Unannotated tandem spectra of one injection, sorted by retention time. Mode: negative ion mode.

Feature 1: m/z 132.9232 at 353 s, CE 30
100.933 22
115.920 100
116.920 3
132.923 41

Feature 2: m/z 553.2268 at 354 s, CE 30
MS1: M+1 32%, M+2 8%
78.959 1
99.926 1
100.933 21
116.928 11
126.949 1
144.924 1
152.996 5
184.954 2
198.933 1
234.111 1
255.234 1
269.244 1
341.084 1
465.299 1
476.203 1
485.327 5
494.212 3
507.209 1
509.228 1
535.213 5
538.203 7
539.204 1
553.224 100

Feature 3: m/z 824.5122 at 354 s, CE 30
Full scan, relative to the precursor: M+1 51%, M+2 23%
100.933 1
116.928 1
496.273 2
824.511 100

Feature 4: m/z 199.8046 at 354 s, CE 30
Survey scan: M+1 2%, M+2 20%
162.839 46
164.836 43
199.805 100

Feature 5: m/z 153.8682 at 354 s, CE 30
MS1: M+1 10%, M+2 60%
153.868 100

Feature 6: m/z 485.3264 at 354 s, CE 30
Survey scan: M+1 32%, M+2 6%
53.921 2
53.926 5
100.933 1
423.324 1
485.323 100

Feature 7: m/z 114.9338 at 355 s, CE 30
97.931 2
99.926 5
114.934 100

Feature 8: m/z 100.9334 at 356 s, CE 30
99.926 1
100.933 100

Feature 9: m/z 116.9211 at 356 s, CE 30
99.926 100

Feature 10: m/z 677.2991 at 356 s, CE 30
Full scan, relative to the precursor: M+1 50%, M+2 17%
100.933 9
116.928 96
126.949 7
142.944 3
154.944 9
170.939 4
184.954 19
197.926 7
198.934 10
210.934 3
211.942 3
212.949 5
214.083 7
227.203 3
241.217 10
248.070 24
255.233 5
256.939 21
274.951 3
511.286 7
597.289 5
615.298 19
630.515 13
631.518 4
633.312 8
641.279 4
659.292 18
677.298 100

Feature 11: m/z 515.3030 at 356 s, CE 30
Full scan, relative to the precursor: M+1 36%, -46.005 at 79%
64.977 1
74.025 2
92.997 1
116.928 2
137.012 1
162.843 1
363.301 12
407.291 5
466.330 1
469.216 1
469.294 26
515.300 100

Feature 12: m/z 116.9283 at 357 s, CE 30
73.029 1
99.926 2
116.928 100

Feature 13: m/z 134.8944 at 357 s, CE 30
117.917 1
134.894 100

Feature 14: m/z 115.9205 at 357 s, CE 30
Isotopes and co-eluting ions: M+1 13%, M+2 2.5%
99.926 4
115.920 100

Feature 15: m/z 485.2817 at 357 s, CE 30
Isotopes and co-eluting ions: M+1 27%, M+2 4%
53.921 5
53.926 2
100.933 1
116.929 1
203.083 1
356.278 1
441.339 1
485.284 100

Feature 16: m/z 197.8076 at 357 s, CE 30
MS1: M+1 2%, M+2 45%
160.842 23
162.839 65
197.807 100

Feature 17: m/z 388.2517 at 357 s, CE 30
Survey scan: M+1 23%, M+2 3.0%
388.147 1
388.251 100
388.356 1
388.383 1

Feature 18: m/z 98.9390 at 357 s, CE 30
55.019 1
98.939 100

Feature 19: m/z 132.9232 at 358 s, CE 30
100.933 22
115.920 100
116.920 2
132.923 44

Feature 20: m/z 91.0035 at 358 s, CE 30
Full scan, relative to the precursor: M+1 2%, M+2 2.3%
44.998 100

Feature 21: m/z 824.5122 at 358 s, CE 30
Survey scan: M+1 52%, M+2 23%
116.928 1
496.273 2
824.511 100

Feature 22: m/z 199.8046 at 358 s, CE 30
162.839 47
164.836 40
199.805 100

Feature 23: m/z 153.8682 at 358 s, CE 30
153.868 100
153.901 1

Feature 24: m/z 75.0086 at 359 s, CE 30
72.993 1
75.009 100

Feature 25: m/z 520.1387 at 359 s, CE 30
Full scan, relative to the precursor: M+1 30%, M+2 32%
125.873 13
127.870 24
155.883 4
157.880 8
170.888 2
409.135 48
410.139 7
411.133 100
412.138 2
482.164 4
484.160 9

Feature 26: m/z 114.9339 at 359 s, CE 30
97.931 2
99.926 6
114.934 100

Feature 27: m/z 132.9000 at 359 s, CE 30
100.933 23
115.920 100
116.920 3
132.900 34

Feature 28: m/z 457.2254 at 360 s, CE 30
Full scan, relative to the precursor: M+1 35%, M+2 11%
100.933 100
116.928 4
154.944 3
172.954 9
383.187 2

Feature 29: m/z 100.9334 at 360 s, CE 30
99.925 1
100.933 100

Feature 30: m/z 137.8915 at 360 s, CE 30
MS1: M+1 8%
93.034 1
137.891 100

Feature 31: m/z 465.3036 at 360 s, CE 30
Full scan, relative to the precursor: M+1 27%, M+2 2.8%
96.960 7
465.303 100

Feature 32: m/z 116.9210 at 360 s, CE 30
99.926 100

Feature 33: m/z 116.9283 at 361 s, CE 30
99.926 2
116.928 100

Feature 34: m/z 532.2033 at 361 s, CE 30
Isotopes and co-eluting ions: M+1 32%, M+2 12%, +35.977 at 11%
99.926 38
100.933 26
116.911 3
116.928 17
132.906 19
155.952 5
170.921 11
172.937 13
172.955 5
188.932 3
206.942 29
281.247 3
366.173 3
380.187 20
381.196 9
395.159 3
396.166 4
406.205 4
407.176 100
408.180 6
422.182 13
424.164 14
425.185 6
439.148 2
452.192 3
466.168 5
496.183 9
532.202 23

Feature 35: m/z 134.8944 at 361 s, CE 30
134.866 2
134.894 100
134.915 1
134.921 1

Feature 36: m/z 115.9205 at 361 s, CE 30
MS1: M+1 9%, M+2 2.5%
99.926 3
115.920 100

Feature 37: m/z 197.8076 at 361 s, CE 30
160.842 23
162.839 62
197.808 100

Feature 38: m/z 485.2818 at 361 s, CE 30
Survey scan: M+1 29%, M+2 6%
53.921 4
100.934 2
116.929 1
127.870 1
411.132 1
412.137 4
413.128 1
485.280 100

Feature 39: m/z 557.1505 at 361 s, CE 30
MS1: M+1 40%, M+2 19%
80.965 11
116.929 3
184.864 2
200.858 100
201.859 3

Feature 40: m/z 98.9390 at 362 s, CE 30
97.931 1
98.907 1
98.939 100
99.009 1

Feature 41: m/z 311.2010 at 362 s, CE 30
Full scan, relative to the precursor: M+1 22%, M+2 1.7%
149.097 18
311.200 100

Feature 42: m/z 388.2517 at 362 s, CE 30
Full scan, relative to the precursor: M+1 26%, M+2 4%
352.169 1
388.251 100

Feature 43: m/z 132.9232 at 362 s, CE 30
100.933 22
115.920 100
116.920 3
132.923 44

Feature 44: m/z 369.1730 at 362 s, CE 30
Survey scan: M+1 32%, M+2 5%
71.900 1
84.939 9
94.952 1
99.926 3
100.933 9
116.928 45
131.046 1
250.050 1
254.249 1
297.188 2
307.172 5
322.322 2
323.204 1
325.184 17
351.163 2
351.263 7
369.173 100

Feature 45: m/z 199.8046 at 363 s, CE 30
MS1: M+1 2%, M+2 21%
162.839 44
164.836 40
199.805 100

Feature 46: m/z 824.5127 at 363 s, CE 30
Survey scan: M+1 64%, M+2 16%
116.929 1
496.275 2
824.511 100

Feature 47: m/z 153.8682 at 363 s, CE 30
153.868 100

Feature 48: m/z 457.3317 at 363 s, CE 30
100.933 63
101.933 2
116.929 2
154.944 2
162.839 2
172.954 6
457.331 100

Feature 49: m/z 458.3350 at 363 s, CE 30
50.927 4
100.933 30
101.934 16
116.929 1
154.945 1
160.842 1
162.839 7
172.955 3
173.956 2
410.208 1
422.248 2
458.335 100

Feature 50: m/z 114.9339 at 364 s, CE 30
97.931 1
99.926 7
114.934 100

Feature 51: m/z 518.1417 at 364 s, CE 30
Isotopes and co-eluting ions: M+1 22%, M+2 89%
125.873 20
155.884 7
409.136 100
410.141 3
482.165 10

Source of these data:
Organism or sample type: Mus musculus
Acquired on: Thermo Orbitrap Exploris 120
Study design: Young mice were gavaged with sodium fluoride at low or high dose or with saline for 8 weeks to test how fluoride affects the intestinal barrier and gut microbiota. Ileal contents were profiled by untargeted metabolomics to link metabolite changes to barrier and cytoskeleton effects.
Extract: 80% methanol-water
Dose: 24 mg/kg
Time: 8 weeks
Strain: C57BL/6J
Material: ileal contents
Treatment: sodium fluoride (gavage)
Dataset: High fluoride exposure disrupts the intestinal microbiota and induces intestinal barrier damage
